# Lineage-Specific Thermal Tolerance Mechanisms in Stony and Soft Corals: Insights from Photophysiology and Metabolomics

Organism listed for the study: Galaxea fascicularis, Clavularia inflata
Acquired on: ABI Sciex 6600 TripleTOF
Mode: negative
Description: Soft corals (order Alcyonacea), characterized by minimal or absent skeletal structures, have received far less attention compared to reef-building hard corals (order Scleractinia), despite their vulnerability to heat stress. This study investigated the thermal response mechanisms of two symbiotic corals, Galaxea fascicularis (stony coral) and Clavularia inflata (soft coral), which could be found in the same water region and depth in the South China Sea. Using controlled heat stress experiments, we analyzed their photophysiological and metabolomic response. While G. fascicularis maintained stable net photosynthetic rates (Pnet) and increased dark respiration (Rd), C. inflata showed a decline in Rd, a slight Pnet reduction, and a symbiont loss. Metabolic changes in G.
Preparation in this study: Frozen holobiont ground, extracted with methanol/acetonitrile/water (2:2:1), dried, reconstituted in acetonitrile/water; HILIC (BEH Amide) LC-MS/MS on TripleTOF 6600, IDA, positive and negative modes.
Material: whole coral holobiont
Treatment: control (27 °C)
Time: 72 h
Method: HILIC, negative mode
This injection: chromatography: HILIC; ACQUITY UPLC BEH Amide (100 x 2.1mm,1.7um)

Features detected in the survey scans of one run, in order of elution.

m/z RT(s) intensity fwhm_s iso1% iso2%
337.077 291 3.0e3 4 - -
245.114 291 1.2e4 4 - -
237.089 292 2.6e3 5 - -
179.056 292 9.6e3 13 - -
258.083 293 2.7e3 7 - -
462.090 293 1.8e3 5 - -
116.071 294 1.7e4 9 6 -
180.066 294 2.2e3 14 - -
250.146 294 2.2e3 10 - -
265.147 294 1.4e4 52 - -
132.982 295 2.7e3 55 - -
345.130 296 2.6e3 4 - -
367.028 296 1.3e4 4 14 12
203.067 296 2.1e3 3 - -
667.140 297 3.9e4 3 25 11
367.139 297 3.6e3 6 16 -
259.104 297 2.7e3 5 10 -
295.118 297 1.7e4 4 16 -
400.220 297 2.7e3 3 - -
251.128 297 2.7e3 4 16 -
474.220 297 2.0e3 3 - -
331.162 297 2.0e3 3 - -
119.035 298 1.7e4 4 3 -
247.063 298 1.5e4 3 8 -
223.008 298 6.1e3 4 - -
246.067 298 3.9e3 3 - -
345.178 298 2.3e3 6 - -
429.135 299 2.9e4 5 17 2
405.198 299 9.5e3 4 21 -
430.230 299 3.4e3 4 16 -
402.116 299 3.0e3 4 - -
456.293 300 4.7e3 5 - -
449.203 302 4.6e3 3 26 -
114.056 303 5.2e3 7 - -
372.212 303 4.0e3 2 11 -
548.258 303 1.9e3 2 - -
353.990 304 2.4e3 4 - -
244.093 304 2.3e3 4 - -
675.368 304 1.2e4 4 29 6
612.371 304 1.1e4 5 - -
